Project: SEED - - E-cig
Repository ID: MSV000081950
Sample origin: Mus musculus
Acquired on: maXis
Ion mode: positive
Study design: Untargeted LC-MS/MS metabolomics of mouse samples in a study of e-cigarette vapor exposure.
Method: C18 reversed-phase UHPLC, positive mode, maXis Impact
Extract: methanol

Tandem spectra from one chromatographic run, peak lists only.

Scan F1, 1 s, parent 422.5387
large, >40%: 130.9999 / 149.0098
medium, 10-40%: 112.9886 / 167.0199 / 393.9647
small, <10%: 98.9752 / 291.9388 / 331.9531 / 351.9547 / 373.9549 / 413.9766 / 415.9688

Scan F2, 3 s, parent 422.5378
large, >40%: 130.9994 / 149.0099
medium, 10-40%: 112.9890 / 413.9774
small, <10%: 58.9613 / 98.9742 / 116.9831 / 132.0047 / 167.0224 / 287.9462 / 288.9817 / 289.9378 / 291.9371 / 331.9535 / 351.9581 / 393.9727

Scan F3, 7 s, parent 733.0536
large, >40%: 644.0104
medium, 10-40%: 130.9983 / 377.0175 / 622.0281 / 645.0145
small, <10%: 115.0345 / 149.0095 / 397.0349 / 602.0135 / 623.0341

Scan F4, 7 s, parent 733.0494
large, >40%: 644.0109
medium, 10-40%: 115.0353 / 131.0003 / 377.0146 / 622.0269 / 645.0168
small, <10%: 149.0086 / 167.0231 / 602.0225 / 623.0355

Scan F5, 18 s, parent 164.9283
large, >40%: 117.0549 / 130.0632
medium, 10-40%: 84.0798 / 106.0638 / 120.0794 / 131.0697 / 132.0804
small, <10%: 80.0485 / 92.0456 / 118.0584 / 133.0822

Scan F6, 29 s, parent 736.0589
large, >40%: 644.0102
medium, 10-40%: 645.0154
small, <10%: 115.0349 / 131.0001 / 149.0096 / 377.0141 / 622.0290

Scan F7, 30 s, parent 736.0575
large, >40%: 644.0106
medium, 10-40%: 115.0345 / 645.0136
small, <10%: 131.0004 / 377.0136 / 622.0297

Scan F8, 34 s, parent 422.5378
large, >40%: 130.9998
medium, 10-40%: 112.9906 / 149.0105 / 228.9759
small, <10%: 247.9898 / 290.9333 / 393.9692 / 415.9659

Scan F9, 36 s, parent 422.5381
large, >40%: 130.9998
medium, 10-40%: 98.9742 / 112.9895 / 149.0115 / 228.9753
small, <10%: 151.0044 / 269.9330 / 351.9584

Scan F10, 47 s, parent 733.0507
large, >40%: 644.0121
medium, 10-40%: 377.0174 / 622.0270 / 645.0181
small, <10%: 115.0354 / 131.0002 / 149.0098 / 602.0253 / 623.0420 / 641.0036

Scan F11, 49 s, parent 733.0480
large, >40%: 644.0107
medium, 10-40%: 377.0155 / 622.0314 / 645.0135
small, <10%: 115.0354 / 131.0003 / 149.0101 / 602.0264 / 623.0429

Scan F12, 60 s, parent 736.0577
large, >40%: 644.0112
medium, 10-40%: 115.0348 / 130.9991 / 377.0212 / 622.0291 / 645.0132
small, <10%: 149.0104 / 602.0258 / 623.0242 / 646.0235

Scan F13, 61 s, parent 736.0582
large, >40%: 644.0089
medium, 10-40%: 115.0348 / 130.9999 / 622.0294 / 645.0116
small, <10%: 149.0094 / 377.0146 / 386.0212 / 602.0239 / 623.0294

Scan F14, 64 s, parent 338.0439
large, >40%: 130.9999 / 149.0104 / 151.0060
medium, 10-40%: 169.0156 / 244.9895 / 263.0032
small, <10%: 100.9902 / 132.0022 / 150.0106 / 167.0196 / 188.9231 / 196.9294 / 244.9490

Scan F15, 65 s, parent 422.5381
large, >40%: 131.0006 / 149.0106
medium, 10-40%: 112.9893 / 393.9662
small, <10%: 98.9744 / 132.0052 / 150.0125 / 167.0193 / 223.0488 / 247.9330 / 276.9824 / 288.9803 / 331.9661 / 373.9599 / 377.0202 / 415.9645

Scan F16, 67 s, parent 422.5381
large, >40%: 130.9999 / 149.0105
medium, 10-40%: 98.9718 / 112.9884 / 331.9542 / 415.9734
small, <10%: 82.9788 / 100.9904 / 116.9860 / 134.9950 / 167.0223 / 297.9901 / 351.9601 / 393.9624 / 395.9696

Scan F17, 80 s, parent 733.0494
large, >40%: 644.0114
medium, 10-40%: 115.0352 / 622.0278
small, <10%: 131.0000 / 149.0104 / 377.0153 / 602.0274 / 623.0364 / 645.0121

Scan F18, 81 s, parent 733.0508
large, >40%: 622.0278 / 644.0112
medium, 10-40%: 115.0335 / 130.9998 / 377.0145
small, <10%: 149.0104 / 562.0157 / 602.0236 / 623.0374 / 624.0236 / 645.0110

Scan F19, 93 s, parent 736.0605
large, >40%: 644.0114
medium, 10-40%: 115.0358 / 622.0269 / 645.0151
small, <10%: 130.9991 / 149.0102 / 377.0161

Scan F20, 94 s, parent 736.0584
large, >40%: 644.0111
medium, 10-40%: 130.9995 / 622.0298 / 645.0156
small, <10%: 115.0357 / 149.0120 / 377.0175 / 602.0237 / 623.0291

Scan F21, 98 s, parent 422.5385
large, >40%: 131.0007 / 149.0101
medium, 10-40%: 98.9744 / 112.9893 / 167.0220 / 413.9719
small, <10%: 56.9648 / 125.9923 / 247.9293 / 308.0007 / 308.9867 / 311.9416 / 331.9497 / 377.0175 / 393.9755 / 415.9731

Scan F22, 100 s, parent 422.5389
large, >40%: 130.9999 / 149.0107
medium, 10-40%: 112.9898 / 393.9717
small, <10%: 98.9748 / 134.9924 / 167.0173 / 289.9424 / 351.9577 / 395.9788 / 413.9779 / 415.9698

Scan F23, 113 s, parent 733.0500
large, >40%: 644.0120
medium, 10-40%: 115.0353 / 131.0014 / 377.0153 / 622.0291
small, <10%: 149.0082 / 386.0213 / 602.0220 / 623.0364 / 645.0179

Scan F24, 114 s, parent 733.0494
large, >40%: 644.0125
medium, 10-40%: 115.0351 / 130.9994 / 377.0155 / 622.0278
small, <10%: 149.0100 / 386.0189 / 623.0265 / 645.0103

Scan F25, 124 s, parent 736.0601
large, >40%: 644.0113
medium, 10-40%: 115.0345 / 131.0015 / 377.0177 / 622.0291 / 645.0121
small, <10%: 149.0101 / 167.0226 / 602.0259 / 621.9686 / 623.0370 / 646.0174

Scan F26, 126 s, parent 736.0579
large, >40%: 644.0099
medium, 10-40%: 115.0349 / 377.0161 / 622.0262 / 645.0143
small, <10%: 131.0009 / 149.0115 / 602.0231 / 623.0305 / 646.0234

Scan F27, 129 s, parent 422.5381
large, >40%: 130.9992 / 149.0112
medium, 10-40%: 98.9724 / 167.0194 / 393.9714 / 413.9728
small, <10%: 58.9616 / 112.9915 / 151.0149 / 287.9507 / 289.9377 / 297.9867 / 331.9511 / 353.9543 / 377.0080 / 415.9799

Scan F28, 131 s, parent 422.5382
large, >40%: 130.9995 / 149.0106
medium, 10-40%: 98.9721 / 112.9902 / 167.0201 / 415.9686
small, <10%: 245.9348 / 267.9395 / 289.9438 / 331.9586 / 333.9438 / 354.9411 / 373.9629 / 393.9681 / 413.9730

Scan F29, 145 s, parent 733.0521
large, >40%: 622.0294 / 644.0099
medium, 10-40%: 115.0364 / 131.0003 / 149.0126 / 377.0137
small, <10%: 112.9913 / 132.0047 / 167.0151 / 602.0203 / 623.0347 / 641.0018 / 645.0143 / 659.9719

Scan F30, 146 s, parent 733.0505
large, >40%: 622.0300 / 644.0110
medium, 10-40%: 115.0355 / 130.9995 / 149.0119 / 377.0151
small, <10%: 112.9907 / 167.0193 / 349.0012 / 602.0085 / 623.0298 / 645.0146

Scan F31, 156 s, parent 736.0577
large, >40%: 644.0110
medium, 10-40%: 115.0343 / 130.9999 / 377.0173 / 622.0301 / 645.0131
small, <10%: 112.9891 / 149.0104 / 602.0241 / 623.0332 / 641.0053

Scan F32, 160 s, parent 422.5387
large, >40%: 130.9997
medium, 10-40%: 112.9908 / 149.0108 / 167.0215 / 393.9644
small, <10%: 98.9746 / 100.9919 / 116.9859 / 120.9756 / 287.9427 / 291.9371 / 331.9557 / 351.9608 / 373.9641 / 413.9792 / 415.9776

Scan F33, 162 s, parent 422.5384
large, >40%: 130.9997 / 149.0109
medium, 10-40%: 112.9905
small, <10%: 98.9752 / 132.0036 / 151.0024 / 167.0206 / 290.9341 / 297.9845 / 308.9918 / 331.9511 / 351.9567 / 353.9522 / 393.9679 / 413.9737 / 417.9617

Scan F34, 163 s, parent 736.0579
large, >40%: 644.0107
medium, 10-40%: 115.0352 / 131.0002 / 149.0117 / 377.0173 / 622.0285 / 645.0161
small, <10%: 112.9897 / 386.0258 / 602.0255 / 623.0321 / 646.0135

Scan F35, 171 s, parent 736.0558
large, >40%: 622.0273 / 644.0109
medium, 10-40%: 115.0360 / 130.9996 / 149.0109 / 377.0156 / 623.0328 / 645.0100
small, <10%: 167.0183 / 223.0462 / 397.0270 / 602.0193 / 646.0253

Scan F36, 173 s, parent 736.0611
large, >40%: 644.0093
medium, 10-40%: 115.0363 / 131.0001 / 377.0146 / 622.0269 / 645.0128
small, <10%: 149.0108 / 378.0226 / 602.0241 / 623.0375

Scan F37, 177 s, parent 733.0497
large, >40%: 622.0263 / 644.0122
medium, 10-40%: 130.9998 / 149.0105 / 377.0163
small, <10%: 115.0348 / 167.0200 / 378.0158 / 397.0269 / 602.0269 / 623.0370 / 624.0267 / 645.0140

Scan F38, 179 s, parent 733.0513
large, >40%: 622.0287 / 644.0112
medium, 10-40%: 131.0001 / 149.0094 / 377.0161 / 645.0102
small, <10%: 115.0362 / 167.0234 / 386.0267 / 397.0291 / 602.0147 / 623.0327 / 641.0028

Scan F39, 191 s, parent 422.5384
large, >40%: 130.9999
medium, 10-40%: 98.9741 / 112.9898 / 149.0104 / 393.9685
small, <10%: 116.9834 / 132.0025 / 134.9923 / 138.9842 / 167.0181 / 274.9345 / 289.9464 / 308.9904 / 329.9590 / 331.9534 / 377.0122 / 413.9765 / 415.9746

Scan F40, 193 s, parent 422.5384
large, >40%: 130.9996 / 149.0111
medium, 10-40%: 112.9893 / 415.9771
small, <10%: 98.9742 / 132.0028 / 134.9921 / 167.0215 / 269.9332 / 289.9396 / 331.9521 / 351.9587 / 353.9560 / 377.0160 / 393.9706 / 413.9760

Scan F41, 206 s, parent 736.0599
large, >40%: 622.0286 / 644.0102
medium, 10-40%: 131.0000 / 377.0148 / 645.0124
small, <10%: 115.0358 / 149.0095 / 602.0266 / 623.0239 / 646.0200

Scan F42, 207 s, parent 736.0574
large, >40%: 622.0272 / 644.0109
medium, 10-40%: 131.0002 / 149.0108 / 377.0172
small, <10%: 115.0336 / 151.0059 / 167.0188 / 602.0240 / 623.0312 / 641.0042 / 645.0120

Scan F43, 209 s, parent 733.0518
large, >40%: 622.0296 / 644.0114
medium, 10-40%: 115.0342 / 130.9998 / 149.0105 / 377.0157 / 602.0244 / 645.0161
small, <10%: 623.0352 / 641.0037

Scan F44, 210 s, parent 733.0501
large, >40%: 622.0299 / 644.0111
medium, 10-40%: 115.0357 / 131.0001 / 149.0106 / 377.0152
small, <10%: 167.0177 / 602.0218 / 623.0316 / 645.0120

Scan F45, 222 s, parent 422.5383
large, >40%: 130.9998 / 149.0107
medium, 10-40%: 112.9906
small, <10%: 98.9751 / 132.0046 / 151.0070 / 167.0199 / 204.9780 / 289.9451 / 311.9461 / 318.9961 / 331.9491 / 351.9582 / 353.9566 / 377.0119 / 393.9688 / 413.9731 / 415.9709

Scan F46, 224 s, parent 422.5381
large, >40%: 130.9996 / 149.0101
medium, 10-40%: 98.9751 / 112.9897 / 167.0229
small, <10%: 86.9743 / 116.9845 / 132.0047 / 151.0058 / 223.0481 / 269.9357 / 290.9277 / 297.9862 / 331.9536 / 393.9666 / 395.9653 / 413.9768 / 415.9689

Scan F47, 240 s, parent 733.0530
large, >40%: 622.0309 / 644.0131
medium, 10-40%: 131.0006 / 149.0103 / 377.0159
small, <10%: 115.0350 / 167.0198 / 602.0181 / 623.0330 / 641.0037 / 645.0145

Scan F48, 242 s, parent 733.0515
large, >40%: 622.0289 / 644.0112
medium, 10-40%: 130.9992 / 149.0096 / 377.0147
small, <10%: 115.0357 / 167.0227 / 602.0198 / 623.0389 / 645.0101

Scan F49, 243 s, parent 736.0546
large, >40%: 622.0291 / 644.0111
medium, 10-40%: 130.9995 / 149.0096 / 377.0163 / 645.0147
small, <10%: 112.9882 / 115.0358 / 132.0022 / 167.0205 / 386.0201 / 397.0195 / 602.0229 / 603.0289 / 623.0255 / 641.0012

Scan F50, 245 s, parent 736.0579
large, >40%: 644.0105
medium, 10-40%: 131.0005 / 149.0088 / 377.0152 / 622.0280 / 645.0104
small, <10%: 115.0355 / 602.0210 / 623.0303

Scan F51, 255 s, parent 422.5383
large, >40%: 130.9998 / 149.0103
medium, 10-40%: 112.9889
small, <10%: 58.9613 / 82.9798 / 98.9722 / 100.9892 / 134.9930 / 167.0211 / 289.9465 / 311.9464 / 331.9583 / 351.9591 / 373.9636 / 377.0122 / 393.9654 / 413.9741 / 415.9714

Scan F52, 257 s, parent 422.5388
large, >40%: 131.0001 / 149.0103
small, <10%: 82.9790 / 98.9741 / 100.9904 / 112.9903 / 132.0008 / 134.9939 / 167.0220 / 287.9432 / 289.9402 / 308.9896 / 311.9507 / 351.9575 / 373.9642 / 393.9742 / 413.9758 / 415.9744

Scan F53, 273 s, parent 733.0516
large, >40%: 622.0294 / 644.0088
medium, 10-40%: 115.0336 / 131.0003 / 377.0151
small, <10%: 149.0137 / 602.0265 / 623.0328 / 645.0168

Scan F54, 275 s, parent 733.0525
large, >40%: 622.0302 / 644.0097
medium, 10-40%: 115.0357 / 130.9993 / 377.0179 / 645.0123
small, <10%: 149.0113 / 602.0238 / 623.0237

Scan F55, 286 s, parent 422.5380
large, >40%: 130.9998 / 149.0085
medium, 10-40%: 112.9891 / 167.0222
small, <10%: 58.9605 / 82.9783 / 98.9731 / 116.9869 / 132.0034 / 151.0071 / 290.9271 / 331.9496 / 351.9596 / 371.9672 / 393.9681 / 395.9661 / 413.9741 / 415.9721

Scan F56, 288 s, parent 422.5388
large, >40%: 130.9994 / 149.0103
medium, 10-40%: 167.0217
small, <10%: 58.9616 / 98.9746 / 100.9879 / 112.9894 / 132.0035 / 151.0069 / 247.9330 / 289.9385 / 331.9541 / 351.9609 / 373.9592 / 393.9664 / 395.9709 / 413.9793 / 415.9691

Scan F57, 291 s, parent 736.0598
large, >40%: 644.0111
medium, 10-40%: 131.0003 / 622.0279 / 645.0123
small, <10%: 115.0347 / 149.0104 / 151.0064 / 377.0191 / 602.0175 / 623.0234

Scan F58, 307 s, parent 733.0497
large, >40%: 622.0274 / 644.0095
medium, 10-40%: 115.0332 / 130.9975 / 149.0114 / 377.0144
small, <10%: 602.0278 / 645.0099

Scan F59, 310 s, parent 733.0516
large, >40%: 644.0108
medium, 10-40%: 115.0348 / 130.9967 / 149.0094 / 377.0208 / 622.0286
small, <10%: 602.0187 / 645.0220

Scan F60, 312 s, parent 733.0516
large, >40%: 622.0312 / 644.0073
medium, 10-40%: 115.0355 / 131.0005 / 149.0098 / 377.0119 / 623.0391
small, <10%: 184.0712 / 645.0154

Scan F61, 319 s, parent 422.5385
large, >40%: 130.9999
medium, 10-40%: 98.9748 / 112.9894 / 149.0096
small, <10%: 167.0198 / 269.9477 / 289.9373 / 299.9901 / 331.9515 / 351.9548 / 377.0122 / 393.9769 / 413.9803 / 415.9743

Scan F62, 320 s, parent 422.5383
large, >40%: 131.0001 / 149.0100
medium, 10-40%: 98.9751 / 112.9902
small, <10%: 58.9607 / 82.9794 / 132.0047 / 134.9916 / 151.0051 / 167.0228 / 274.9304 / 289.9398 / 290.9233 / 331.9498 / 377.0163 / 393.9752 / 413.9720 / 415.9677

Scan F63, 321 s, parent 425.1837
large, >40%: 130.9994 / 149.0102
small, <10%: 82.9777 / 98.9737 / 100.9888 / 112.9908 / 132.0033 / 151.0105 / 153.0057 / 167.0215 / 287.9429 / 303.1247 / 321.1354 / 331.9507 / 351.1456 / 373.9624 / 393.9703 / 413.9732

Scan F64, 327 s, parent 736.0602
large, >40%: 644.0103
medium, 10-40%: 115.0352 / 130.9987 / 377.0121 / 622.0256 / 645.0125
small, <10%: 149.0099 / 151.0067 / 602.0211 / 623.0309 / 646.0217

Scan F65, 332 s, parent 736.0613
large, >40%: 644.0110
medium, 10-40%: 130.9985 / 377.0157 / 622.0273 / 645.0084
small, <10%: 115.0351 / 149.0120 / 602.0233 / 623.0227

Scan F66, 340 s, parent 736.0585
large, >40%: 644.0120
medium, 10-40%: 115.0369 / 184.0732 / 622.0311 / 645.0161
small, <10%: 130.9987 / 149.0102 / 151.0019 / 377.0169 / 621.9664

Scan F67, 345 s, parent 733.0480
large, >40%: 644.0107
medium, 10-40%: 115.0362 / 131.0008 / 149.0130 / 184.0705 / 377.0178 / 622.0294
small, <10%: 386.0182 / 645.0165

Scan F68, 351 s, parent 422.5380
large, >40%: 131.0004 / 149.0103
medium, 10-40%: 98.9749 / 112.9915 / 167.0211
small, <10%: 82.9789 / 86.9736 / 269.9371 / 307.9937 / 351.9672 / 353.9526 / 373.9582 / 377.0205 / 393.9702 / 413.9761 / 415.9745

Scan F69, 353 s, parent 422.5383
large, >40%: 130.9991
medium, 10-40%: 112.9885 / 149.0102 / 167.0201 / 393.9667 / 413.9760
small, <10%: 98.9737 / 100.9890 / 289.9497 / 309.9459 / 311.9420 / 351.9553 / 377.0163 / 415.9641

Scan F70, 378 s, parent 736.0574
large, >40%: 184.0719 / 644.0104
medium, 10-40%: 115.0352 / 131.0000 / 622.0299 / 645.0013
small, <10%: 149.0109 / 377.0174

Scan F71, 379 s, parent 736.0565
large, >40%: 184.0711 / 644.0104
medium, 10-40%: 115.0343 / 622.0295 / 645.0205
small, <10%: 131.0032 / 149.0084 / 377.0231 / 623.0215

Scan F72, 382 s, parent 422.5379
large, >40%: 130.9997
medium, 10-40%: 149.0110 / 167.0216
small, <10%: 98.9745 / 100.9886 / 112.9902 / 132.0020 / 289.9388 / 312.9417 / 333.9437 / 393.9690 / 413.9762

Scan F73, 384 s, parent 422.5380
large, >40%: 130.9987 / 149.0096
medium, 10-40%: 112.9903 / 393.9702
small, <10%: 58.9607 / 98.9727 / 132.0001 / 167.0223 / 289.9372 / 311.9450 / 331.9518 / 415.9744

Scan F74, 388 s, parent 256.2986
large, >40%: 130.9995 / 149.0108 / 256.2975
medium, 10-40%: 112.9882 / 166.9768 / 167.0199
small, <10%: 56.9641 / 98.9755 / 100.9908 / 184.9908 / 223.0445
